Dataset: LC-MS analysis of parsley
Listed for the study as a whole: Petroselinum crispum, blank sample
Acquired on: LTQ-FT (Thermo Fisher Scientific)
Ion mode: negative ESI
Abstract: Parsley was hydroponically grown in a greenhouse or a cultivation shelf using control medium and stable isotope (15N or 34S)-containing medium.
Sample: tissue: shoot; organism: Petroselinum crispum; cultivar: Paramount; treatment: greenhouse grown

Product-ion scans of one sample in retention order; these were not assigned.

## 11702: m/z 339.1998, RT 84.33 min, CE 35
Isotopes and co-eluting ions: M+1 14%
{170.0522, 8; 183.0391, 100; 184.0057, 9; 197.0481, 5; 198.1815, 3; 226.0429, 4; 239.0412, 3; 275.2415, 5; 279.1825, 3; 295.2733, 4; 297.2688, 4; 321.2536, 12; 323.3887, 4}

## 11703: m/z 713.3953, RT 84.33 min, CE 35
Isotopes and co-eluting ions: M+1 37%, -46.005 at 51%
{295.1371, 5; 343.1517, 4; 397.3987, 6; 415.0567, 7; 427.5045, 6; 431.2784, 5; 445.1935, 5; 459.3093, 17; 637.5239, 6; 639.2714, 4; 652.9073, 4; 667.2733, 100; 674.0547, 9; 677.0683, 6; 681.8636, 5; 693.1231, 32; 694.0018, 11; 695.3366, 14}

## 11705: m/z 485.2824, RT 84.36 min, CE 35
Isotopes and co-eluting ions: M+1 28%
{280.1615, 49; 281.2543, 7; 386.3009, 5; 413.2646, 8; 421.3606, 48; 422.4842, 11; 427.2466, 8; 428.2926, 27; 429.3127, 37; 430.3037, 6; 455.2494, 6; 467.4324, 4; 469.3357, 100; 470.3238, 62; 471.4264, 7}

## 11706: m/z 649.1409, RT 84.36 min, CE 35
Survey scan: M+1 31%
{213.1480, 3; 313.1135, 5; 355.2084, 5; 481.5644, 4; 589.0361, 4; 602.5402, 4; 605.2298, 100; 630.3443, 7; 631.4293, 6}

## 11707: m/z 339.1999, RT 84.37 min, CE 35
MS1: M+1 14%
{161.0295, 4; 169.9966, 4; 177.0755, 3; 182.9892, 100; 183.9558, 6; 197.1191, 5; 275.3331, 5; 295.3687, 9; 297.3572, 6; 321.2527, 20; 323.1872, 5}

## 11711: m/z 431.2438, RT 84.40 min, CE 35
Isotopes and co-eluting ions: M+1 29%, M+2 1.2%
{144.9748, 100; 163.0601, 6; 269.1259, 7; 359.4281, 6; 413.3554, 5}

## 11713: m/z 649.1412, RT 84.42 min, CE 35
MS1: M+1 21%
{300.1953, 3; 391.4227, 6; 499.0116, 4; 527.3014, 6; 539.1794, 7; 589.2910, 7; 602.4062, 4; 605.2037, 100; 606.0878, 3; 606.9371, 5; 629.0767, 6; 630.6873, 9; 631.5821, 9}

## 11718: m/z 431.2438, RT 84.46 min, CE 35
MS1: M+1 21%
{145.0271, 100; 163.0427, 11; 267.1884, 3; 269.0590, 18; 281.1205, 3; 285.2521, 7; 413.2343, 10}

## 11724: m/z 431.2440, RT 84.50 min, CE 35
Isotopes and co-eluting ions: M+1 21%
{144.9672, 100; 163.1675, 8; 269.1740, 9; 281.0261, 3; 359.3822, 12; 387.2214, 4; 413.3875, 8}

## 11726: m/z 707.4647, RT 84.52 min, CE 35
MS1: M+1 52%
{277.2155, 61; 278.2915, 17; 279.2585, 100; 280.3217, 64; 295.9906, 4; 422.2408, 4; 445.1210, 16; 446.4045, 18; 448.3587, 5; 549.5988, 8; 636.2266, 4; 644.1194, 6; 647.7694, 7; 661.8442, 5; 671.2634, 6; 672.1935, 5; 689.5766, 4; 690.5167, 5}

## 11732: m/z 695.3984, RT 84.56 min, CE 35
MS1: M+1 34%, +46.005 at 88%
{249.2052, 8; 253.0087, 5; 415.1749, 6; 441.3907, 55; 445.2169, 14; 459.3401, 6; 461.3039, 3; 462.8083, 7; 463.4102, 20; 477.4619, 5; 501.2644, 71; 551.5096, 4; 611.3735, 5; 630.9985, 100; 635.3100, 3; 651.0654, 10; 676.4923, 4; 677.4957, 37}

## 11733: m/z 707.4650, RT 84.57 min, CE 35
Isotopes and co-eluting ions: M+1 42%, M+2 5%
{277.2018, 89; 278.2382, 38; 279.3295, 100; 377.2233, 6; 445.0133, 15; 446.0478, 10; 447.2507, 28; 448.4668, 8; 476.9603, 6; 486.3268, 5; 542.5297, 5; 590.6439, 6; 640.4990, 5; 651.3591, 6; 662.2520, 11; 670.4800, 4; 689.5963, 32; 690.3527, 6}

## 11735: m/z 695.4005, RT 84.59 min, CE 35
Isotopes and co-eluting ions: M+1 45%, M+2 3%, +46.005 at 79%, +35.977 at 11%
{227.1829, 9; 245.1355, 8; 249.0705, 4; 269.2237, 4; 279.3095, 5; 415.3889, 11; 431.2951, 6; 441.5080, 26; 459.4031, 4; 463.3522, 20; 501.1999, 50; 617.9246, 4; 630.9503, 100; 650.5731, 4; 651.2952, 6; 674.9442, 6; 676.9190, 10; 677.5905, 31}

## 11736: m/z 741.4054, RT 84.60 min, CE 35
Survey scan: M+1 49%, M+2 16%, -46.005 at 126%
{255.1758, 5; 277.2930, 12; 280.3309, 4; 397.2028, 3; 413.3357, 5; 431.1142, 3; 483.2938, 16; 493.4554, 3; 505.3151, 100; 591.4042, 4; 694.6934, 11; 695.3284, 3; 697.6629, 4; 708.9842, 7; 718.4077, 10; 723.0657, 7}

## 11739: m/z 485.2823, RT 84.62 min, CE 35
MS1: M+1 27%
{280.2051, 19; 281.2527, 34; 282.1684, 9; 285.1631, 6; 415.2270, 8; 422.4088, 18; 423.3984, 46; 427.2329, 9; 429.4191, 24; 430.3151, 26; 431.3376, 31; 441.1904, 13; 457.3634, 9; 468.7474, 9; 469.5084, 9; 470.3300, 26; 471.3706, 100; 472.3567, 44}

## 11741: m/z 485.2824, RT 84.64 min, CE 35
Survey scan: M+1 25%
{280.1625, 38; 281.2480, 15; 386.2668, 5; 414.4554, 4; 421.4471, 25; 422.4207, 30; 427.2669, 5; 428.3763, 23; 429.3027, 39; 430.2896, 21; 456.4090, 3; 469.3080, 72; 470.3457, 100; 471.2651, 36; 472.2556, 4}

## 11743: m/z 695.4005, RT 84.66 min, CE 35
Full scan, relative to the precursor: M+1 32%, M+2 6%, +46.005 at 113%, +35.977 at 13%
{209.2425, 4; 249.2812, 10; 279.2993, 6; 431.2756, 11; 441.2689, 33; 445.0131, 10; 459.3439, 11; 463.1872, 26; 501.0990, 49; 533.4672, 8; 555.2665, 7; 575.0484, 7; 630.9421, 100; 639.5477, 5; 645.1605, 6; 649.1956, 14; 651.1736, 14; 677.1443, 56}

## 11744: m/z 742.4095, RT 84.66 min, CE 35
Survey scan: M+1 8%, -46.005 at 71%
{277.2492, 6; 317.3568, 3; 412.1503, 12; 413.2610, 6; 483.3859, 21; 487.3127, 5; 505.2765, 100; 506.3570, 48; 580.1432, 4; 641.5190, 4; 682.9735, 4; 697.7578, 6; 723.4598, 4; 724.8438, 6}

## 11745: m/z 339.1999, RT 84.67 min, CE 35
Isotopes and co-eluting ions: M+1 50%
{169.9328, 6; 182.9932, 100; 184.0437, 25; 185.0914, 9; 189.1344, 18; 197.1828, 7; 225.9863, 4; 240.1958, 4; 242.2146, 4; 276.2928, 4; 295.2509, 7; 297.1754, 18; 321.2632, 13; 322.2144, 14; 323.2057, 3; 324.3343, 4; 325.2095, 4}

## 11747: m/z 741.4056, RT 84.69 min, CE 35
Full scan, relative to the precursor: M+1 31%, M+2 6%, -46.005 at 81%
{483.4636, 22; 485.3372, 6; 488.5238, 5; 505.2571, 100; 656.8991, 3; 661.1833, 3; 694.6547, 9; 695.6438, 4; 720.9131, 3; 722.8694, 4; 723.5716, 5}

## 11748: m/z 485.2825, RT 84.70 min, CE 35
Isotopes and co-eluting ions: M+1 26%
{280.1358, 49; 281.1733, 20; 414.3049, 6; 421.4052, 28; 422.4368, 43; 427.2936, 6; 428.3581, 24; 429.3548, 44; 430.2813, 20; 455.3269, 5; 456.3474, 6; 469.3240, 58; 470.3093, 100; 471.3592, 52; 472.3963, 6}

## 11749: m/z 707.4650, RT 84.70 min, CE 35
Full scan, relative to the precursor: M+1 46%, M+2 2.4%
{277.0844, 36; 279.2717, 100; 445.3370, 10; 447.2274, 4; 674.3735, 4; 689.3110, 4}

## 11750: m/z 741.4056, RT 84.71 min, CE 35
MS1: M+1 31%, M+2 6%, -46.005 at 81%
{411.2644, 4; 412.2958, 32; 483.3040, 57; 484.3953, 5; 505.3533, 100; 506.2032, 28; 591.5720, 3; 605.0924, 4; 628.7031, 5; 644.8289, 4; 656.2962, 4; 694.9724, 4; 696.2123, 4; 697.5065, 8; 698.5489, 7; 703.9558, 5; 723.7183, 4; 724.6493, 7}

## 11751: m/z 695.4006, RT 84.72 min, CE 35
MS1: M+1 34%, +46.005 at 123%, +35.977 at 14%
{208.9741, 17; 227.1244, 30; 249.2786, 53; 279.3172, 23; 416.3538, 22; 460.5141, 23; 463.3716, 21; 464.1155, 22; 478.3248, 18; 501.1755, 35; 502.2050, 28; 580.8725, 17; 632.0585, 56; 638.4468, 18; 649.9842, 22; 652.2071, 29; 677.1769, 34; 678.2010, 100}

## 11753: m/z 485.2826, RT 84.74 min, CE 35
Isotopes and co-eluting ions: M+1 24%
{280.1591, 41; 281.2487, 4; 386.2024, 4; 413.2959, 5; 421.3535, 42; 422.4659, 12; 427.3832, 8; 428.3136, 23; 429.3147, 35; 430.3104, 6; 455.3351, 7; 469.2718, 100; 470.2789, 65; 471.4486, 9}

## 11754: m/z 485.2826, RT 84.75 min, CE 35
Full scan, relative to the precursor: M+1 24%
{280.2124, 41; 281.2298, 18; 413.3751, 4; 414.3199, 4; 421.4414, 22; 422.3862, 41; 423.4746, 6; 427.2703, 3; 428.3593, 21; 429.2676, 35; 430.2577, 25; 455.4101, 4; 456.3878, 8; 469.2115, 51; 470.3966, 100; 471.3496, 41; 472.3644, 5}

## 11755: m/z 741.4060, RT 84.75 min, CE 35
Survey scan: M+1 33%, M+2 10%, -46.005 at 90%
{254.9521, 4; 267.9768, 3; 275.2188, 4; 277.2308, 8; 412.3093, 9; 413.0701, 8; 481.3963, 5; 483.4455, 22; 484.2939, 23; 487.2995, 5; 505.2453, 100; 506.3492, 14; 576.2380, 4; 614.3261, 4; 696.1709, 9; 697.4662, 6; 723.1667, 6; 724.2031, 13}

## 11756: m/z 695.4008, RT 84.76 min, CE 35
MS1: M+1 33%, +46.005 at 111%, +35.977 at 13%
{249.2314, 32; 253.1414, 10; 396.4308, 12; 415.4478, 16; 441.3823, 29; 442.3310, 75; 446.3952, 13; 463.1757, 43; 476.2399, 10; 501.3288, 38; 502.3022, 13; 593.5614, 13; 632.1368, 33; 650.3483, 26; 677.2326, 32; 677.8892, 77; 678.6229, 100; 691.7704, 13}

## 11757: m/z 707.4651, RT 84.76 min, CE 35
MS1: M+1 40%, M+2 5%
{277.2543, 58; 279.3192, 100; 445.3671, 12; 447.4017, 8; 475.0962, 3; 622.6275, 3; 686.9913, 8; 689.4642, 4}

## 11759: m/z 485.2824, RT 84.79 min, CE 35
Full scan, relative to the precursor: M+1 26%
{280.1320, 53; 281.2280, 6; 386.3952, 4; 413.2750, 6; 421.3949, 44; 422.3712, 13; 427.2718, 7; 428.3314, 30; 429.2929, 35; 430.3058, 8; 455.4637, 5; 467.5047, 3; 469.3172, 100; 470.3484, 73; 471.4312, 8}

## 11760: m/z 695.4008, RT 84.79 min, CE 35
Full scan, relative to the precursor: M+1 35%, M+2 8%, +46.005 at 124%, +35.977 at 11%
{209.9854, 26; 250.2268, 11; 416.4314, 10; 431.3818, 11; 441.5015, 45; 442.4295, 21; 459.4247, 20; 463.3318, 35; 464.3184, 43; 501.3776, 19; 502.1619, 35; 565.5610, 15; 612.1027, 15; 632.1422, 42; 637.5506, 11; 652.3559, 13; 677.3349, 48; 678.3722, 100}

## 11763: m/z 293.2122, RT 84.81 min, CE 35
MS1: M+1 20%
{113.0400, 7; 161.0737, 5; 177.0300, 6; 179.2320, 13; 181.0358, 5; 195.0846, 42; 196.1975, 14; 205.2159, 28; 223.1854, 12; 224.1608, 22; 231.2025, 5; 236.2191, 9; 237.2018, 4; 239.2968, 7; 249.2371, 18; 251.3005, 4; 265.3079, 19; 275.2223, 100}

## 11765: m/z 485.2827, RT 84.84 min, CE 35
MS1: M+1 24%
{280.1764, 45; 281.2391, 6; 386.2335, 4; 413.2920, 8; 421.3362, 44; 422.3755, 14; 428.3212, 23; 429.2480, 40; 430.3171, 8; 455.3831, 5; 467.2308, 4; 469.3181, 100; 470.3222, 66; 471.4081, 8; 485.2763, 4}

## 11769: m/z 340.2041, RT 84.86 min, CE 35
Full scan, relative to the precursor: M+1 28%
{135.1362, 8; 170.0011, 6; 182.9904, 100; 184.0649, 21; 184.9338, 6; 189.1535, 27; 211.2431, 3; 239.0834, 5; 242.1928, 4; 244.0455, 4; 257.0196, 3; 276.2822, 3; 295.3310, 5; 296.1106, 4; 297.1530, 3; 321.3456, 14; 322.2583, 9; 325.0473, 4}

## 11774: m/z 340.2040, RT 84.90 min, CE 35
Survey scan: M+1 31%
{134.8865, 8; 136.0360, 4; 169.9641, 7; 182.9580, 100; 183.9532, 25; 185.0593, 7; 189.1514, 34; 197.0965, 3; 199.0287, 4; 257.1729, 4; 268.1819, 7; 275.3062, 4; 296.2990, 3; 297.2424, 4; 299.0164, 4; 321.3302, 17; 322.3170, 12; 324.9934, 5}

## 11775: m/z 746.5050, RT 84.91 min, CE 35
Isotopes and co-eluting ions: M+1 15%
{255.2936, 57; 256.2881, 28; 279.3340, 100; 280.3427, 32; 391.3627, 9; 415.2067, 18; 416.2925, 7; 483.3423, 5; 489.3041, 7; 490.4117, 4; 500.3849, 8; 507.3226, 10; 508.3098, 14; 509.5308, 8; 510.4616, 15; 681.9842, 35; 686.6140, 5; 727.2242, 8}

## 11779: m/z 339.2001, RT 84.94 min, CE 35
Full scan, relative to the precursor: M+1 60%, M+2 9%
{170.0256, 8; 183.0014, 100; 184.0858, 10; 197.0503, 8; 225.0350, 3; 239.2643, 4; 277.3250, 3; 295.2782, 8; 321.2286, 22}

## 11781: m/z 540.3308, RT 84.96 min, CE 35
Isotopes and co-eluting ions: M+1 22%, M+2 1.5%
{256.2693, 3; 480.2538, 47; 481.3353, 100; 495.1107, 7; 522.5729, 8; 523.3075, 11}

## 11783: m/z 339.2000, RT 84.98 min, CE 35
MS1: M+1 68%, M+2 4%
{169.9899, 4; 183.0014, 100; 184.0487, 8; 197.1370, 5; 225.1851, 4; 226.2090, 3; 295.1944, 7; 321.2322, 18; 323.3174, 4}

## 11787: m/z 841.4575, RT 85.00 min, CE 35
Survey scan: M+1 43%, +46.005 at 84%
{319.2871, 11; 323.2704, 13; 379.0076, 36; 397.2936, 100; 415.2357, 28; 499.1972, 11; 591.2596, 99; 609.0969, 44; 629.1447, 39; 647.2503, 21; 756.9078, 29; 762.6472, 17; 765.5960, 13; 795.1976, 47; 797.1879, 26; 798.3828, 16; 801.3500, 13; 822.9485, 50}

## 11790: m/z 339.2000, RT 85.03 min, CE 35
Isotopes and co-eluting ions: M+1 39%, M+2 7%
{170.0954, 9; 182.9388, 100; 184.0799, 10; 196.9879, 5; 225.1485, 5; 239.0953, 4; 295.1866, 6; 321.3423, 19}

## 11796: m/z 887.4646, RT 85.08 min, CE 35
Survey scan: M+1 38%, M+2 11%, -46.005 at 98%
{624.2761, 26; 661.5864, 45; 682.8057, 37; 690.4814, 28; 698.5281, 31; 718.0374, 36; 722.6729, 25; 736.6251, 41; 782.9087, 67; 818.7026, 30; 825.9410, 26; 828.6442, 28; 843.5314, 54; 851.9057, 54; 859.2902, 36; 866.8843, 100; 867.9524, 40; 869.2210, 42}

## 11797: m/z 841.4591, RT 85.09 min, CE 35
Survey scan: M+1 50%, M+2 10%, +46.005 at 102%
{249.0413, 11; 379.1475, 39; 397.0842, 79; 407.3151, 7; 499.3126, 6; 553.3773, 7; 561.4764, 6; 591.1965, 100; 609.2842, 47; 628.3445, 10; 629.3652, 13; 647.2437, 33; 730.8146, 10; 736.9643, 7; 757.0063, 10; 797.3301, 12; 809.2412, 7; 823.5233, 13}

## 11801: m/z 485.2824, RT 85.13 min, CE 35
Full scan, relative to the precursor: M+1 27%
{280.1714, 28; 281.2700, 32; 387.1891, 3; 414.2510, 3; 421.2739, 10; 422.4258, 45; 423.4199, 8; 428.3122, 9; 429.2738, 28; 430.2958, 29; 431.3923, 5; 442.3745, 3; 456.4646, 4; 468.2754, 6; 469.4171, 29; 470.3482, 100; 471.3390, 43; 472.5342, 5}

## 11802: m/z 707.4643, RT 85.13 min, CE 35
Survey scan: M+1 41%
{269.2188, 4; 277.2929, 69; 279.1417, 100; 445.3960, 14; 447.3881, 15; 663.5025, 7; 689.3900, 8}

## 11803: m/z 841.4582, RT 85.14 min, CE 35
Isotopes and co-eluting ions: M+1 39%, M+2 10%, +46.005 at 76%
{379.2476, 49; 397.3137, 59; 415.2244, 23; 435.4332, 8; 499.1381, 5; 555.5341, 4; 591.3114, 100; 609.1844, 22; 628.9755, 9; 647.2291, 9; 656.9828, 5; 717.0399, 5; 754.5670, 6; 757.1251, 10; 776.5795, 15; 780.1294, 4; 797.6030, 5; 805.4498, 10}

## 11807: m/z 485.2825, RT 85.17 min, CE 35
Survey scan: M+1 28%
{280.1587, 46; 281.2174, 6; 386.3047, 4; 413.3651, 9; 421.3569, 45; 422.3640, 13; 427.4577, 7; 428.3326, 24; 429.3127, 34; 430.3852, 7; 455.2812, 6; 469.3467, 100; 470.3189, 57; 471.2595, 9}

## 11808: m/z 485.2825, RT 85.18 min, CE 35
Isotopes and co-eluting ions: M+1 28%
{280.1457, 27; 281.2714, 20; 387.1575, 3; 414.2508, 8; 421.3321, 7; 422.3337, 34; 423.3940, 9; 428.3210, 8; 429.2664, 30; 430.3032, 25; 456.5040, 5; 468.2021, 4; 469.2808, 16; 470.2845, 100; 471.3824, 47; 472.3739, 6}

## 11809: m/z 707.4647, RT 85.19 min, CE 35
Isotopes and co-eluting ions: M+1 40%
{277.2049, 59; 279.3153, 100; 427.4998, 4; 429.2465, 3; 445.1871, 15; 447.2483, 9; 619.7125, 3; 647.1479, 3; 667.0343, 3; 671.4338, 4; 689.6528, 6}

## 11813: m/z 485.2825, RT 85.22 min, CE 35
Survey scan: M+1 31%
{280.2053, 48; 281.2992, 7; 386.3156, 5; 413.3456, 7; 421.3837, 45; 422.4256, 12; 427.3407, 6; 428.2597, 23; 429.2860, 38; 430.4138, 7; 455.2481, 7; 469.3449, 100; 470.3443, 59; 471.3820, 10}

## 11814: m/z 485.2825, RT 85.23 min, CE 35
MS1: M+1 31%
{280.1426, 36; 281.1212, 22; 413.4206, 4; 414.2636, 4; 421.3211, 15; 422.3313, 42; 423.4079, 6; 427.6536, 4; 428.3302, 17; 429.3106, 33; 430.2686, 26; 431.3526, 4; 455.3241, 6; 456.4030, 5; 469.3375, 44; 470.2976, 100; 471.3987, 50; 472.4438, 7}

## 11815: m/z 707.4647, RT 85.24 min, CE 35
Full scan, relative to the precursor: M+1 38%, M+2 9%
{241.1974, 5; 277.2727, 100; 288.9417, 3; 329.1661, 3; 442.7233, 4; 445.2730, 13; 447.2171, 7; 469.3922, 6; 498.9559, 3; 636.2609, 3; 671.4296, 4; 678.9911, 5; 687.0895, 4; 689.1454, 9}

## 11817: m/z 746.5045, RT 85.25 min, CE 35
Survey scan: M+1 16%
{255.2858, 84; 279.2501, 100; 280.2961, 43; 415.2508, 15; 416.2390, 6; 465.2062, 13; 489.4151, 13; 490.5830, 9; 507.2697, 15; 508.4021, 15; 509.4750, 8; 510.4529, 8; 680.8386, 6; 681.8508, 34; 686.5840, 13; 688.6008, 8; 699.6978, 7; 728.2164, 9}

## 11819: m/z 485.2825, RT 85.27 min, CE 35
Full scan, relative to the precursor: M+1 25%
{280.1568, 42; 281.2413, 5; 386.3456, 4; 413.2900, 6; 421.3959, 43; 422.3859, 9; 427.2000, 6; 428.3048, 24; 429.3385, 33; 430.3227, 7; 455.3629, 4; 467.4489, 4; 469.3101, 100; 470.3674, 54; 471.4221, 8}

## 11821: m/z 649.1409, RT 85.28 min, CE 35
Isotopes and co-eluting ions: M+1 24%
{405.2232, 3; 588.6041, 6; 589.7147, 5; 591.4705, 7; 602.6013, 4; 605.1867, 100; 631.0725, 6}

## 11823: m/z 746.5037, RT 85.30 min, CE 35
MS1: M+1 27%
{255.2268, 96; 256.2059, 33; 279.2458, 100; 280.2419, 71; 391.2641, 12; 414.8026, 7; 483.8312, 13; 484.8602, 7; 489.4174, 18; 490.4438, 19; 507.7213, 23; 508.7963, 19; 509.8235, 14; 680.8400, 14; 682.1462, 43; 683.1797, 6; 700.5413, 8; 728.0598, 12}

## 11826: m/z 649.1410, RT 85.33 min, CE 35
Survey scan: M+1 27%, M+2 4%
{393.0045, 4; 481.4570, 5; 508.7336, 4; 584.9074, 5; 588.6572, 6; 589.4636, 4; 591.4346, 5; 594.4831, 4; 603.6083, 7; 605.1340, 100; 630.2707, 3; 631.5480, 9}

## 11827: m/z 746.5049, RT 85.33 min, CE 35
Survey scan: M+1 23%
{255.2271, 91; 256.2283, 31; 279.2108, 100; 280.1551, 66; 280.7826, 7; 391.4548, 12; 415.3538, 48; 416.4617, 13; 489.0281, 8; 490.3000, 16; 507.4506, 17; 508.4313, 23; 509.3195, 16; 681.9055, 87; 700.0850, 13; 702.2075, 15; 703.0955, 13; 726.1500, 8}

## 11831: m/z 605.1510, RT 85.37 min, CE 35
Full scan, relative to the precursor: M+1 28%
{269.0616, 100; 311.1160, 3; 443.1528, 5; 455.2716, 4; 473.1738, 27; 545.2294, 29; 563.3105, 54}

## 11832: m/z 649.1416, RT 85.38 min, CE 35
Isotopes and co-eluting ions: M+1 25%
{182.0511, 3; 296.7854, 4; 463.1556, 4; 588.5402, 4; 605.2422, 100; 607.2648, 8; 630.4921, 5; 631.3765, 18}
